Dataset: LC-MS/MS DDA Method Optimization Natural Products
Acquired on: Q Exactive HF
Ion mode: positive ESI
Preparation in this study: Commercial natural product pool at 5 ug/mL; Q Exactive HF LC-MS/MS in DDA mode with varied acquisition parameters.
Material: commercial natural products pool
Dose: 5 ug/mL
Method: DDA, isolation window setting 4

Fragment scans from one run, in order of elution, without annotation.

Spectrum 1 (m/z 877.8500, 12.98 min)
(62.9824 7),
(64.9779 4),
(74.0970 23),
(90.9772 60),
(128.9536 4),
(129.9877 73),
(158.9643 55),
(159.9978 5),
(197.9750 21),
(198.9560 5),
(226.9515 100),
(227.9546 4),
(265.9623 94),
(266.9655 4),
(294.9382 4),
(303.3136 4),
(303.3469 4),
(318.0337 3),
(333.9501 5),
(362.9247 9),
(401.9366 11),
(469.9209 4)

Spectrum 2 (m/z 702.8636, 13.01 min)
(90.9771 67),
(158.9641 61),
(226.9515 100),
(362.9261 6)

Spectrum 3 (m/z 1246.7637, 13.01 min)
(90.9771 23),
(158.9641 35),
(226.9515 100),
(294.9384 6),
(362.9261 28),
(430.9137 34),
(498.9014 9),
(566.8888 5)

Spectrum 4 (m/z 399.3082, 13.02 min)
(64.9782 4),
(74.0970 14),
(110.1067 2),
(128.9535 3),
(141.0551 2),
(311.2951 4),
(399.3095 100)

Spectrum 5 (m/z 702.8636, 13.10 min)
(90.9771 72),
(158.9642 62),
(226.9515 100),
(294.9389 3),
(362.9263 6)

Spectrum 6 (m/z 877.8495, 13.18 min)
(62.9824 7),
(74.0970 25),
(90.9772 61),
(129.9878 71),
(158.9643 53),
(159.9980 5),
(197.9750 20),
(198.9569 5),
(220.2183 7),
(226.9261 4),
(226.9517 100),
(265.9623 94),
(294.9391 5),
(318.0352 3),
(340.0179 3),
(362.9234 13),
(401.9361 12),
(469.9214 4),
(605.2913 6),
(723.4907 15),
(724.4872 8)

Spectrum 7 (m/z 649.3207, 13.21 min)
(74.0973 1),
(90.9773 2),
(135.0027 1),
(142.9386 3),
(158.9643 1),
(175.0347 1),
(195.0606 1),
(226.9520 1),
(239.0867 2),
(242.9267 1),
(265.1027 1),
(283.1144 1),
(309.1287 1),
(529.3713 24),
(530.3745 6),
(545.3650 1),
(569.3641 1),
(649.3212 100)

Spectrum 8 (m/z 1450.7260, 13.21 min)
(158.9642 28),
(226.9516 100),
(294.9388 6),
(362.9261 30),
(430.9137 34),
(498.9019 14),
(566.8875 13),
(634.8772 7),
(702.8633 4)

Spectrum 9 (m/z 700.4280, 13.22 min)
(64.9780 3),
(74.0970 8),
(90.9771 73),
(95.0859 4),
(151.0753 3),
(158.9642 61),
(226.9515 100),
(303.3338 3),
(362.9275 5),
(547.3819 66),
(548.3863 17)

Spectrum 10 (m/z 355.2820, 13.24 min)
(64.9779 10),
(74.0970 19),
(82.9455 7),
(90.9062 3),
(90.9776 13),
(216.9648 21),
(288.1552 3),
(306.9970 3),
(355.2827 100)

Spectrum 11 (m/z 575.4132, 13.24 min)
(62.9823 3),
(63.9333 4),
(64.9780 6),
(74.0971 17),
(90.9770 8),
(129.9875 7),
(133.0861 2),
(158.9642 2),
(247.3003 2),
(575.4129 100)

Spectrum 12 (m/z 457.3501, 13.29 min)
(57.0708 4),
(64.0125 2),
(64.9780 4),
(74.0970 42),
(90.9770 8),
(118.9722 4),
(158.9650 3),
(184.8893 9),
(184.9796 5),
(186.9956 4),
(252.8763 5),
(252.9649 3),
(315.1541 3),
(457.3477 100)

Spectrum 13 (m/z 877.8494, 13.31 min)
(62.9823 7),
(74.0971 23),
(90.9772 56),
(129.9878 64),
(158.9642 53),
(159.9974 5),
(197.9750 16),
(198.9569 4),
(226.9516 100),
(265.9625 91),
(294.9384 6),
(303.3233 7),
(333.9502 5),
(340.0185 4),
(362.9277 14),
(401.9363 14),
(430.9097 4),
(469.9225 4),
(572.1205 3),
(590.1276 4),
(710.2458 3),
(723.4869 4)

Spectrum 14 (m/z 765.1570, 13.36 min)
(64.9780 12),
(74.0970 16),
(85.0147 5),
(90.9772 28),
(143.0084 4),
(154.9877 5),
(158.9642 17),
(226.9519 18),
(356.1455 4),
(397.9789 5),
(423.9144 4),
(518.8151 4),
(763.5032 6),
(765.1567 100)

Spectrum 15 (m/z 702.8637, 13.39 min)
(90.9771 67),
(158.9641 60),
(226.9515 100),
(294.9388 3),
(362.9259 6)

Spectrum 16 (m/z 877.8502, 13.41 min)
(62.9825 9),
(64.9780 4),
(74.0970 25),
(90.9772 65),
(129.9878 70),
(158.9641 52),
(159.9987 6),
(197.9754 24),
(198.9626 5),
(226.9517 100),
(265.9626 92),
(265.9944 5),
(266.9649 5),
(294.9402 4),
(303.3175 8),
(312.0951 5),
(355.0798 4),
(356.0850 4),
(362.8807 4),
(362.9255 17),
(400.1855 3),
(401.1801 4),
(401.9367 14),
(467.2058 14),
(468.2093 30),
(469.2045 13),
(469.9286 3),
(522.3507 3)

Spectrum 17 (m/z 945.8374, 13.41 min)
(74.0971 7),
(90.9772 58),
(129.9878 59),
(158.9641 55),
(159.9981 6),
(197.9748 17),
(198.9638 8),
(226.9260 4),
(226.9516 100),
(242.9548 3),
(265.9623 79),
(266.9674 5),
(294.9369 4),
(311.0914 4),
(333.9489 3),
(355.0768 5),
(356.0830 4),
(362.9270 14),
(400.1820 4),
(401.9376 13),
(430.9138 5),
(467.2027 18),
(468.2087 22),
(469.2039 10),
(469.9245 5),
(553.5732 3)

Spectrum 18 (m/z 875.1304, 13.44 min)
(90.9772 7),
(158.9642 5),
(198.9650 17),
(226.9519 7),
(242.9550 8),
(311.0903 11),
(355.0799 22),
(399.1788 7),
(467.2054 100),
(468.2089 19),
(469.2048 5)

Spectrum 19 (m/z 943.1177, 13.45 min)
(90.9772 6),
(158.9641 4),
(198.9650 12),
(226.9518 8),
(242.9545 8),
(311.0899 9),
(355.0799 18),
(399.1784 4),
(467.2055 100),
(468.2084 19),
(469.2064 4),
(603.1795 3)

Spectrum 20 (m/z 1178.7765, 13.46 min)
(90.9772 24),
(158.9642 35),
(226.9516 100),
(227.9543 3),
(294.9386 6),
(362.9265 31),
(430.9140 31),
(467.2051 14),
(468.2084 3),
(498.9020 7),
(566.8896 4)

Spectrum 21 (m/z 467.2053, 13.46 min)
(51.9104 3),
(62.9824 35),
(198.9648 100),
(199.9677 3),
(224.9442 4),
(242.9547 44),
(311.0900 47),
(312.0931 6),
(355.0798 70),
(356.0830 10),
(467.2052 92)

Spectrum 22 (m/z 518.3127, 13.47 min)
(57.0706 9),
(71.0861 5),
(74.0970 40),
(202.9621 92),
(203.9648 4),
(220.9728 100),
(221.9751 4),
(235.1296 4),
(315.0871 4),
(333.0979 22),
(445.2216 5)

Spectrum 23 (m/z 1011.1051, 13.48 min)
(90.9771 5),
(158.9640 4),
(198.9646 10),
(226.9517 6),
(242.9545 5),
(311.0900 8),
(355.0795 17),
(467.2050 100),
(468.2082 18),
(469.2067 5),
(603.1794 6)

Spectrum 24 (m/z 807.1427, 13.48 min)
(62.9824 3),
(198.9649 17),
(242.9548 9),
(311.0901 11),
(355.0800 21),
(467.2052 100),
(468.2084 19),
(469.2052 5)

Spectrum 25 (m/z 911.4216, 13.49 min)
(90.9771 8),
(129.9880 3),
(158.9642 5),
(198.9649 30),
(226.9517 7),
(242.9547 13),
(311.0901 20),
(355.0799 31),
(356.0833 4),
(467.2053 100),
(468.2079 18),
(469.2070 5)

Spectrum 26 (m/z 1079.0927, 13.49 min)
(90.9771 7),
(158.9640 6),
(198.9648 8),
(226.9516 11),
(242.9545 5),
(311.0896 8),
(355.0797 14),
(467.2052 100),
(468.2084 19),
(469.2027 4),
(603.1793 9)

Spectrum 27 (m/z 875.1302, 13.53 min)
(74.0969 6),
(90.9771 20),
(158.9644 14),
(198.9655 13),
(226.9514 22),
(242.9558 9),
(311.0908 13),
(355.0803 19),
(362.9259 3),
(399.1797 3),
(430.9100 4),
(467.2056 100),
(468.2097 20),
(469.2068 4),
(873.6002 6)

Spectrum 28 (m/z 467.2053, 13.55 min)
(51.9104 4),
(62.9824 34),
(74.0971 8),
(198.9649 100),
(199.9683 4),
(217.1694 4),
(242.9547 42),
(311.0900 47),
(312.0938 6),
(355.0799 75),
(356.0830 11),
(385.2928 16),
(386.2960 9),
(467.2053 97)

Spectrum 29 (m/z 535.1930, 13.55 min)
(51.9107 4),
(62.9824 13),
(64.9781 5),
(74.0969 9),
(198.9649 49),
(242.9549 21),
(303.3378 6),
(311.0905 22),
(355.0796 39),
(356.0830 4),
(399.1780 6),
(467.2053 100),
(468.2084 20),
(469.2018 4),
(533.2579 3),
(533.3808 7)

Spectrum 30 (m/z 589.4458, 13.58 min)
(57.0708 6),
(64.9782 4),
(74.0970 100),
(75.1005 3),
(90.9774 5),
(385.1797 7),
(587.5465 6)
